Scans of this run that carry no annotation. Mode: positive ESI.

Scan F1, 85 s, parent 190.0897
# ProductMz RelativeIntensity
56.0506 12
61.0118 57
70.0662 4
75.0274 14
82.0297 7
84.0453 19
98.0609 36
99.0448 4
110.0244 10
116.0713 38
117.0375 8
124.0764 58
128.0349 32
142.0505 57
142.0868 17
146.0640 45
147.0480 24
149.0240 4
162.0952 5
172.0797 100
173.0834 7
190.0903 69

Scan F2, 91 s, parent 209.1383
# ProductMz RelativeIntensity
59.0503 19
87.0449 5
89.0606 100
103.0762 11
107.0711 4
133.0865 58
151.0972 8
209.1380 5

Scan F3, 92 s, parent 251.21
# ProductMz RelativeIntensity
59.0503 8
151.1236 10
223.9776 64
241.9882 100
251.2125 34

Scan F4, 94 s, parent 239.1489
# ProductMz RelativeIntensity
89.0606 100
133.0865 59
151.0971 6
163.0759 5
177.1131 8
195.1236 7
239.1495 24

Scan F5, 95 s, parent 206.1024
# ProductMz RelativeIntensity
84.0453 8
88.0403 17
102.0558 100
116.0713 57
126.0556 9
146.0817 15
162.0767 67
174.0768 11
188.0924 12
206.1032 86

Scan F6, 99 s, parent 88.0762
# ProductMz RelativeIntensity
55.0190 3
60.0456 2
70.0662 22
72.0454 11
88.0766 100

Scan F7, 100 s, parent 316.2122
# ProductMz RelativeIntensity
62.0612 1
102.0921 24
123.1175 5
128.1074 1
159.0657 1
176.0923 4
184.1707 1
216.1238 16
316.2130 100

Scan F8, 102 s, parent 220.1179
# ProductMz RelativeIntensity
58.0662 7
59.0503 14
62.0611 6
80.0271 11
85.0658 12
87.0450 36
88.0403 10
102.0558 47
120.0583 30
123.1175 6
126.0558 7
130.0869 29
133.1014 2
136.0627 12
137.0211 3
137.0463 3
142.0868 2
149.0238 10
159.1179 2
160.0977 7
162.0767 44
184.1708 6
188.0928 12
202.1078 7
203.0824 5
203.1446 4
205.1594 14
220.1192 100

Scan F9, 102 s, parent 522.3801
# ProductMz RelativeIntensity
147.1180 5
159.1181 5
175.1489 9
185.1340 5
187.1485 9
191.1445 5
203.1447 6
205.1595 15
223.1700 18
231.1395 10
272.9706 24
307.2279 9
393.2794 10
427.2865 8
433.3118 10
439.3213 7
441.3408 6
451.3227 38
468.3241 8
469.3332 85
470.3362 16
486.3347 6
487.3433 59
488.3477 9
504.3401 8
505.3539 100
506.3583 18
522.3824 90

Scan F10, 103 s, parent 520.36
# ProductMz RelativeIntensity
159.1175 5
175.1491 4
187.1488 5
191.1436 13
203.1440 9
213.1281 4
219.1753 5
231.1388 9
247.1702 7
305.2124 10
421.3097 4
425.2661 8
431.2943 4
437.3070 7
439.3212 8
449.3062 28
450.3096 4
467.3174 92
468.3219 12
485.3282 54
486.3337 6
503.3387 84
504.3409 12
520.3674 100

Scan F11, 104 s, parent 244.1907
# ProductMz RelativeIntensity
74.0610 3
85.0657 1
86.0609 1
86.0974 15
87.0450 5
97.1021 4
102.0558 11
104.0714 8
118.0870 2
124.0400 2
125.0968 4
132.1024 2
137.0712 2
144.1025 27
159.0924 2
181.0468 3
181.0984 6
189.1126 4
201.1242 2
203.0086 9
213.0704 2
215.1186 7
226.1464 2
226.1805 9
227.0880 3
227.1284 3
228.0967 1
244.1882 100

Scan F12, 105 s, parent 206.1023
# ProductMz RelativeIntensity
84.0454 8
88.0402 17
102.0558 100
116.0713 57
126.0554 8
136.0623 4
146.0817 15
162.0767 68
174.0767 12
188.0923 15
206.1031 93

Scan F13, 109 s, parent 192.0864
# ProductMz RelativeIntensity
102.0557 100
132.0660 26
174.0773 4
192.0875 22

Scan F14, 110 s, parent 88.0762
# ProductMz RelativeIntensity
60.0455 3
70.0662 22
72.0454 13
88.0766 100

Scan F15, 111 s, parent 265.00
# ProductMz RelativeIntensity
102.0921 6
223.9775 39
241.9881 100
256.0039 31

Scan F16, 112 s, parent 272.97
# ProductMz RelativeIntensity
195.1387 57
196.1421 10
255.1598 100
256.1632 26
272.9706 23

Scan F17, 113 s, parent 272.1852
# ProductMz RelativeIntensity
195.1387 59
196.1429 4
255.1600 100
256.1632 9

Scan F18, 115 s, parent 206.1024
# ProductMz RelativeIntensity
84.0453 8
88.0402 16
102.0557 100
116.0713 58
126.0556 8
136.0622 5
146.0816 15
162.0766 69
174.0767 12
188.0922 11
206.1032 99

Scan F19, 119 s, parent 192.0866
# ProductMz RelativeIntensity
102.0558 100
103.0398 6
132.0661 24
174.0769 4
192.0875 21

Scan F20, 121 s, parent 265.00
# ProductMz RelativeIntensity
102.0921 7
223.9776 43
241.9883 100
256.0040 33

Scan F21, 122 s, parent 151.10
# ProductMz RelativeIntensity
58.0663 4
59.0741 4
89.0607 100
90.0640 4
133.0652 9
134.0607 82
151.0982 4

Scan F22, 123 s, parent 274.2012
# ProductMz RelativeIntensity
85.0657 1
117.0557 1
123.1173 2
134.0818 6
158.1181 4
174.1131 27
175.1173 1
274.2031 100

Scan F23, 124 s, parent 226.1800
# ProductMz RelativeIntensity
60.0454 3
67.0553 5
69.0709 3
81.0709 9
83.0865 9
93.0706 3
95.0864 9
97.1018 5
100.1130 3
107.0863 6
109.1019 3
111.0811 4
112.0764 8
114.0919 4
114.9620 4
121.1019 8
124.1128 3
135.1175 3
163.1486 21
173.1332 7
180.1753 34
181.1593 6
181.1787 4
198.1859 10
208.1338 5
208.1702 6
209.1540 3
226.1807 100

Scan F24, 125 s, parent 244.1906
# ProductMz RelativeIntensity
86.0974 5
102.0923 6
144.1024 8
163.1486 5
180.1754 10
226.1810 100
227.1843 9
244.1914 47

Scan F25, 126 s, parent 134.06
# ProductMz RelativeIntensity
74.0611 3
79.0552 7
89.0606 1
91.0551 15
105.0342 1
106.0659 29
107.0500 1
107.0692 1
109.0655 2
116.0502 9
124.0524 1
132.0446 2
134.0606 100

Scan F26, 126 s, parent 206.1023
# ProductMz RelativeIntensity
82.0660 4
84.0454 8
86.0610 4
88.0403 17
102.0558 100
116.0713 57
126.0557 9
128.0714 4
146.0818 14
162.0767 68
174.0768 12
188.0925 13
206.1032 90

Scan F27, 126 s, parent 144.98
# ProductMz RelativeIntensity
62.9302 10
86.0974 11
103.9563 8
121.9669 100
144.9829 5

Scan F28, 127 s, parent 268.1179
# ProductMz RelativeIntensity
60.0455 4
72.0454 97
74.0611 4
102.0558 11
137.0603 16
177.0553 4
179.0710 5
191.0708 5
205.0867 4
220.0975 4
221.0819 6
232.0978 6
250.1083 13
250.9884 7
268.1189 100

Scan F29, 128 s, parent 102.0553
# ProductMz RelativeIntensity
56.0506 19
74.0247 100
74.0611 56
84.0454 21
85.0293 9
102.0558 64

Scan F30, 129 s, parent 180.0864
# ProductMz RelativeIntensity
55.0190 7
60.0455 25
84.0454 6
88.0402 20
102.0558 38
115.0396 8
120.0662 100
121.0768 5
126.0559 5
148.0608 6
162.0767 17
162.0919 9
180.0873 76

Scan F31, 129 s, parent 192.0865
# ProductMz RelativeIntensity
102.0558 100
103.0398 5
132.0661 23
192.0873 20

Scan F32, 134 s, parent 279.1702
# ProductMz RelativeIntensity
57.0710 8
86.0974 14
120.0815 100
121.0849 4
132.1025 6
149.0240 56
233.1655 6
279.1714 21

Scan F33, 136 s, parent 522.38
# ProductMz RelativeIntensity
175.1484 7
187.1489 8
205.1594 10
223.1699 14
231.1394 8
272.9706 38
307.2278 7
393.2788 7
427.2832 6
433.3111 10
439.3210 5
441.3375 6
451.3226 34
452.3277 5
469.3331 81
470.3363 14
487.3438 56
488.3476 8
505.3544 100
506.3580 15
522.3808 87

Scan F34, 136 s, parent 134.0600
# ProductMz RelativeIntensity
56.0505 2
74.0611 5
79.0552 8
88.0767 2
91.0552 15
105.0341 2
106.0423 1
106.0659 27
109.0658 2
116.0501 9
116.0712 3
134.0606 100

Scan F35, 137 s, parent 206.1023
# ProductMz RelativeIntensity
84.0453 5
86.0611 3
88.0402 14
102.0558 72
116.0713 40
126.0555 6
128.0712 4
136.0622 12
144.0665 3
146.0816 11
162.0766 49
174.0768 9
188.0923 10
206.1035 100

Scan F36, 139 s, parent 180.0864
# ProductMz RelativeIntensity
60.0455 26
71.0502 12
84.0454 7
85.0293 4
88.0402 66
102.0557 43
103.0398 5
116.0712 8
117.0554 6
120.0661 100
126.0554 5
148.0609 8
162.0562 6
162.0767 17
162.0918 9
163.0421 4
180.0872 83

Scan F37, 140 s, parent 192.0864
# ProductMz RelativeIntensity
102.0557 100
103.0397 5
132.0661 25
146.0818 4
174.0767 4
192.0873 20

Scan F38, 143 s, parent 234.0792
# ProductMz RelativeIntensity
59.0502 13
61.0117 21
87.0272 21
88.0402 8
97.0291 12
102.0557 12
102.0921 45
114.0555 10
115.0396 10
124.0762 44
140.0710 32
147.0480 9
156.0659 10
158.0817 59
168.0661 16
170.0640 29
172.0795 100
173.0827 8
174.0577 12
174.0751 7
175.0613 6
176.0923 67
186.0767 58
202.1079 16
206.0851 46
216.0694 13
217.1077 10
234.0801 34

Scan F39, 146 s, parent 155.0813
# ProductMz RelativeIntensity
58.0662 3
71.0615 2
85.0769 1
86.0609 9
95.0612 3
96.0452 13
109.0767 1
113.0716 12
123.0559 2
124.0398 3
137.0713 4
138.0792 24
141.0663 4
155.0819 100

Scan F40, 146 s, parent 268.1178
# ProductMz RelativeIntensity
72.0454 100
74.0610 4
102.0557 12
137.0601 17
177.0551 4
179.0708 6
191.0707 6
220.0974 5
221.0814 7
232.0976 6
250.1080 15
268.1187 100

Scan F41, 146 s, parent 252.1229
# ProductMz RelativeIntensity
58.0662 3
59.0502 6
60.0455 11
70.0662 3
72.0453 3
86.0609 38
107.0499 9
116.0712 7
117.0552 8
133.0652 3
134.0608 2
147.0473 5
152.0712 3
160.0763 3
161.0602 9
175.0760 3
179.0707 7
190.0869 6
192.0695 11
202.0717 3
204.1028 3
206.0854 4
208.0975 34
209.1011 2
216.1025 4
234.1132 11
241.9878 3
252.1236 100

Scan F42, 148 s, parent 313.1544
# ProductMz RelativeIntensity
91.0551 10
103.0397 13
120.0814 100
121.0848 5
149.0238 5
166.0868 11
313.1550 15

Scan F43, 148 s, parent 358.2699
# ProductMz RelativeIntensity
86.0973 88
191.1072 6
199.1811 100
200.1846 8
227.1760 93
228.1795 7
245.1867 19
358.2712 13

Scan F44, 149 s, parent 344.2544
# ProductMz RelativeIntensity
72.0817 26
86.0973 63
185.1654 100
186.1689 5
199.1810 19
213.1603 98
214.1636 6
227.1759 18
231.1711 9
240.2328 11
245.1865 11
344.2553 14

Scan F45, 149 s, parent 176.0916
# ProductMz RelativeIntensity
60.0455 5
72.0454 14
96.0452 13
98.0608 7
109.0767 5
116.0712 5
126.0556 7
128.0712 12
135.0444 5
144.0660 100
145.0697 5
149.0238 12
158.0822 6
176.0921 27

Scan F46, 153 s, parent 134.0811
# ProductMz RelativeIntensity
56.0506 24
74.0611 100
88.0766 6
106.0871 8
116.0713 18
134.0817 23

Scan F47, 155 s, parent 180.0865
# ProductMz RelativeIntensity
55.0190 10
60.0455 23
69.0346 10
71.0502 72
72.0091 15
84.0453 6
88.0402 66
99.0449 15
102.0557 34
103.0399 5
109.0655 11
116.0714 9
117.0554 32
120.0662 100
126.0556 4
135.0445 11
147.0443 7
148.0397 6
148.0612 7
162.0769 18
163.0429 10
165.0552 8
180.0874 83

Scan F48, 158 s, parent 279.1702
# ProductMz RelativeIntensity
57.0710 7
86.0974 100
120.0815 28
149.0240 55
166.0868 13
279.1713 19

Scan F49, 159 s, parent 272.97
# ProductMz RelativeIntensity
130.0864 5
142.0866 4
158.0817 15
171.0771 5
194.1181 13
225.0876 5
229.0664 5
241.0649 100
272.9709 75

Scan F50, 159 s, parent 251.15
# ProductMz RelativeIntensity
59.0503 5
117.0553 7
223.9777 75
241.9882 100

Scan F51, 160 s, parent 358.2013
# ProductMz RelativeIntensity
86.0973 18
135.0810 4
161.0970 15
191.1073 100
192.1107 5
199.1813 23
227.1763 22
245.1869 4
358.2025 31

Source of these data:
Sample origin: Avena barbata
Instrument: Q Exactive
Preparation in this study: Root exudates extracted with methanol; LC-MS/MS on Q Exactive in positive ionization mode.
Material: root exudate
Time: 6 weeks
Setting: hydroponic culture
Extract: methanol
Method: positive mode, MS/MS, Q Exactive
Study: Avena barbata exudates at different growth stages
